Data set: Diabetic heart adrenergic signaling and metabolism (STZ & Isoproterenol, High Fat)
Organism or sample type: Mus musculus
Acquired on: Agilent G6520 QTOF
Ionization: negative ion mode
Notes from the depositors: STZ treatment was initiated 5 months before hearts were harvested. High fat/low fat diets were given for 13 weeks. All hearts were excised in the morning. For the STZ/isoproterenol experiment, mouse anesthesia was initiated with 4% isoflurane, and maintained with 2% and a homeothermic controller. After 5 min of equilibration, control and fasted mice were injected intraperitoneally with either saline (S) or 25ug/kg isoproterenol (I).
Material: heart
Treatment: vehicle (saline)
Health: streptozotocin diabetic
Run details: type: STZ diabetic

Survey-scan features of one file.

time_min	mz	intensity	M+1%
10.58	1112.964	8.7e2	-
10.58	246.975	8.1e2	-
10.59	422.762	9.5e2	-
10.59	503.163	8.4e2	-
10.61	304.849	2.4e3	-
10.61	181.001	1.0e3	-
10.61	298.831	1.0e3	-
10.61	405.144	9.5e2	-
10.61	896.544	8.7e2	-
10.63	180.921	2.9e3	-
10.63	176.038	2.5e3	-
10.63	238.878	2.5e3	-
10.63	294.896	1.8e3	-
10.63	248.888	1.7e3	-
10.63	167.036	1.4e3	-
10.63	306.845	1.4e3	-
10.63	162.955	1.4e3	-
10.63	410.812	1.3e3	-
10.63	362.806	1.1e3	-
10.63	364.804	1.1e3	-
10.63	204.906	9.6e2	-
10.63	288.880	9.5e2	-
10.64	198.886	3.1e3	-
10.64	228.925	2.7e3	-
10.64	232.995	1.2e3	-
10.64	344.844	1.1e3	-
10.64	334.888	1.1e3	-
10.64	296.835	9.7e2	-
10.64	400.858	9.6e2	-
10.64	256.955	8.9e2	-
10.64	277.209	8.0e2	-
10.66	150.994	2.8e3	-
10.66	344.840	1.2e3	-
10.66	392.845	9.4e2	-
10.66	346.838	8.9e2	-
10.66	222.925	7.9e2	-
10.68	116.021	3.6e3	-
10.68	216.965	2.7e3	-
10.68	286.883	2.1e3	-
10.68	352.853	1.8e3	-
10.68	236.019	1.2e3	-
10.69	87.006	4.1e3	-
10.69	206.989	1.4e3	-
10.69	280.971	9.2e2	-
10.71	214.041	3.7e3	-
10.71	190.988	2.1e3	-
10.71	144.964	1.2e3	-
10.71	313.044	1.1e3	-
10.73	168.959	2.6e3	-
10.73	240.875	1.9e3	-
10.73	397.063	1.5e3	-
10.73	859.491	1.2e3	54
10.73	72.990	8.1e2	-
10.74	293.026	4.2e3	-
10.74	923.597	3.7e3	36
10.74	143.047	1.8e3	-
10.74	208.951	1.6e3	-
10.74	244.994	1.5e3	-
10.74	397.066	1.4e3	-
10.74	166.946	1.2e3	-
10.74	160.039	8.5e2	-
10.74	306.998	8.1e2	-
10.76	130.047	1.5e3	-
10.76	214.949	8.8e2	-
10.78	206.985	1.1e3	-
10.78	117.021	1.1e3	-
10.78	203.027	1.0e3	-
10.78	271.996	8.8e2	-
10.79	383.105	3.2e3	16
10.79	172.017	1.6e3	-
10.79	215.046	1.2e3	-
10.81	103.037	3.4e3	-
10.81	135.039	1.1e3	-
10.81	832.559	8.1e2	-
10.84	270.968	1.8e3	-
10.84	278.065	1.1e3	-
10.84	248.963	8.9e2	-
10.86	279.060	3.7e3	-
10.86	116.963	2.7e3	-
10.86	286.054	2.1e3	-
10.86	217.046	1.9e3	-
10.86	137.031	1.1e3	-
10.87	204.907	1.0e3	-
10.89	99.005	1.4e3	-
10.89	182.918	1.1e3	-
10.91	302.047	1.6e3	-
10.91	181.959	1.3e3	-
10.91	248.968	1.1e3	-
10.91	134.042	1.0e3	-
10.91	204.963	9.0e2	-
10.91	198.955	8.7e2	-
10.92	878.568	1.4e3	47
10.92	819.546	8.8e2	65
10.96	160.056	2.1e3	-
10.96	405.143	1.4e3	-
10.96	182.917	9.0e2	-
10.97	181.003	1.1e3	-
10.97	74.022	9.8e2	-
11.01	315.116	1.7e3	-
11.01	164.974	1.2e3	-
